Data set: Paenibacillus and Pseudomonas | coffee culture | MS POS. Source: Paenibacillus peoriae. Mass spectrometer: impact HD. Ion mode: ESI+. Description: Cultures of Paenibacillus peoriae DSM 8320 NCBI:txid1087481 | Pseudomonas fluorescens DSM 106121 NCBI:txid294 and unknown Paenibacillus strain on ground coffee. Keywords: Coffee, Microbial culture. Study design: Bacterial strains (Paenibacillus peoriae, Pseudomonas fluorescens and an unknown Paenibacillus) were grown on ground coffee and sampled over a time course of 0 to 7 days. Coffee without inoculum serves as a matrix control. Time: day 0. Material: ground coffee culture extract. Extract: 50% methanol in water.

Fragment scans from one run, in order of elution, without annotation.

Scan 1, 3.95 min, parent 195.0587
>40%: m/z 138.028
10-40%: m/z 110.028 123.002 195.059
<10%: m/z 83.011 139.031

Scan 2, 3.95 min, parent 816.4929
>40%: m/z 136.038 338.193 501.267 572.307
10-40%: m/z 86.048 235.084 245.163 348.178 473.270 502.269 573.309 685.394
<10%: m/z 137.041 157.100 185.098 339.196 474.274 686.398

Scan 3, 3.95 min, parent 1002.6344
>40%: m/z 1002.634
<10%: m/z 310.195 390.228 489.306 501.264 572.338 590.352 671.415 689.425 760.467 761.466 871.533 873.553 874.557 999.492 999.573 1000.514 1000.622

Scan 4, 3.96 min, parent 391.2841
>40%: m/z 95.998 391.286
10-40%: m/z 125.056 153.092 279.212
<10%: m/z 97.002 107.041 109.058 127.072 135.078 142.086 152.071 158.062 170.085 170.122 246.125 389.149 389.196

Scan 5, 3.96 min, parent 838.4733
>40%: m/z 838.476
<10%: m/z 136.038 183.121 338.191 338.225 421.273 501.266 572.304 573.307 612.299 679.381 725.385 726.392 835.410 835.515 835.571 836.427 836.520

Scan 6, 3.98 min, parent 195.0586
>40%: m/z 138.029
10-40%: m/z 110.028 195.059
<10%: m/z 83.012 123.002 139.032

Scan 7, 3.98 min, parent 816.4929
>40%: m/z 136.038 338.194 501.266 572.306
10-40%: m/z 86.048 235.083 245.163 473.270 502.269 573.309 685.395
<10%: m/z 137.041 157.099 185.098 310.197 339.197 348.178 474.274

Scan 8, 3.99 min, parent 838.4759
>40%: m/z 838.475
10-40%: m/z 725.389
<10%: m/z 86.048 136.038 239.152 338.193 421.272 501.264 520.347 521.294 679.380 726.390 835.411 835.529 836.294 836.418 836.478 836.528

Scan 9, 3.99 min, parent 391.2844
>40%: m/z 95.998 391.286
<10%: m/z 93.023 107.042 109.058 127.073 135.077 139.037 151.042 153.094 170.121 202.094 279.212 281.131 388.311 389.181 389.314

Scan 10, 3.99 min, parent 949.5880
>40%: m/z 949.587
10-40%: m/z 947.567
<10%: m/z 86.049 114.086 263.153 291.151 320.146 338.195 517.333 520.311 534.362 609.358 630.421 631.421 802.516 946.446 946.524 947.360

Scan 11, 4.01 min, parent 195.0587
>40%: m/z 138.029
10-40%: m/z 110.028 195.059
<10%: m/z 83.011 123.002 139.031

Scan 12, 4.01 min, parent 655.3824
>40%: m/z 183.119 228.146 281.131
10-40%: m/z 70.012 211.118 229.148 282.134 428.211
<10%: m/z 184.121 400.211 429.213 525.267 652.378

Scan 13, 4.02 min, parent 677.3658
>40%: m/z 677.365
10-40%: m/z 494.269
<10%: m/z 86.048 120.039 183.120 195.060 207.085 211.116 250.132 422.197 495.273 632.343 674.238 674.294 674.387 675.281 675.350 675.378

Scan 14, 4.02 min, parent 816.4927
>40%: m/z 136.038 338.193 501.267 572.307
10-40%: m/z 86.048 185.098 235.084 245.164 348.179 473.271 502.270 573.311 685.395
<10%: m/z 137.041 310.198 339.197 474.272 521.291

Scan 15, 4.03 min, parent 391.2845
>40%: m/z 95.998 391.285
10-40%: m/z 139.038 233.142
<10%: m/z 80.983 97.002 107.040 109.058 111.038 127.071 128.069 136.073 184.103 343.151 388.313 389.145 389.181 389.315

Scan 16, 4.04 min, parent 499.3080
>40%: m/z 86.048
10-40%: m/z 156.068 157.100 245.163 255.112
<10%: m/z 87.051 120.039 132.064 142.124 152.072 184.067 195.060 227.114 497.231

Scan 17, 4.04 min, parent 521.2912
>40%: m/z 295.109 408.201 521.291
10-40%: m/z 409.205
<10%: m/z 86.048 154.087 195.060 296.111 362.192 519.212

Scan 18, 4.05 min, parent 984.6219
>40%: m/z 984.624
<10%: m/z 86.048 390.228 393.240 489.298 521.289 570.326 571.329 572.344 573.346 669.400 671.415 742.452 855.534 981.578 982.519 982.562 982.607

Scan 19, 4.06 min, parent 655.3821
>40%: m/z 183.118 228.146 281.131
10-40%: m/z 70.013 211.119 229.130 282.134 428.210
<10%: m/z 86.048 171.116 208.116 315.155 429.212 525.270 652.327 652.368 653.302 653.340

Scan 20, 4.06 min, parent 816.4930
>40%: m/z 136.038 338.193 501.267 572.307
10-40%: m/z 86.048 185.099 245.163 315.152 348.178 450.248 473.268 474.273 502.270 573.307 814.399 816.487
<10%: m/z 157.100 813.386

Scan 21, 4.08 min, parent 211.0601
>40%: m/z 169.044 193.047 211.060
10-40%: m/z 139.050 167.028 209.137
<10%: m/z 111.012 115.012 124.022 140.013 168.036 170.048 185.042 192.039 194.050

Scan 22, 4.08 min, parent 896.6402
>40%: m/z 171.117 341.230 369.264 494.355 522.387
10-40%: m/z 154.089 307.222 323.219 324.249 335.255 342.232 351.252 370.266 495.358 523.390
<10%: m/z 199.153 352.239 894.510

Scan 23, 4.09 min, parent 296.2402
>40%: m/z 166.127 269.167
10-40%: m/z 81.019 91.007 95.039 105.026 124.073 131.047 135.047 167.130 201.073 202.057 226.062 250.062 252.079 253.110 278.096 294.097

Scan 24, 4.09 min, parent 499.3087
>40%: m/z 86.048
10-40%: m/z 80.984 120.040 142.122 151.040 154.088 156.069 157.100 170.085 180.073 195.058 245.162 255.112 496.180 496.224 496.287 497.199 497.265

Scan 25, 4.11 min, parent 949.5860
>40%: m/z 949.587
10-40%: m/z 619.382
<10%: m/z 225.099 263.155 293.168 320.146 338.193 406.261 437.269 519.350 520.310 538.321 620.386 630.424 632.439 637.393 708.434 709.438

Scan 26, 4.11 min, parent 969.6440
>40%: m/z 338.193 437.269 520.310 538.320 619.382 708.433 709.436
10-40%: m/z 225.099 393.239 438.272 521.309 539.322 620.385 637.392 638.397 821.522 822.522 969.633

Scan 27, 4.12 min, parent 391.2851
>40%: m/z 95.999 391.287
10-40%: m/z 121.060 141.090
<10%: m/z 80.985 95.003 152.073 156.105 195.059 202.060 228.076 233.140 247.124 268.069 270.092 389.141 389.178 389.216

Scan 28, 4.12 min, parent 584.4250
>40%: m/z 154.088 171.117
10-40%: m/z 86.048 182.087 182.123 183.118 195.060 199.152 210.086 210.159 211.120 227.186 228.146 341.230 357.170 379.283 397.295 582.298

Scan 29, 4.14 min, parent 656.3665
>40%: m/z 229.130 281.131
10-40%: m/z 70.012 230.133
<10%: m/z 183.119 282.135 428.211

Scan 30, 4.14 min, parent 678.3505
>40%: m/z 678.351
10-40%: m/z 565.261
<10%: m/z 86.048 120.041 207.086 228.145 229.131 382.163 422.198 468.203 495.253 496.255 564.278 566.265 567.272 675.369 676.302
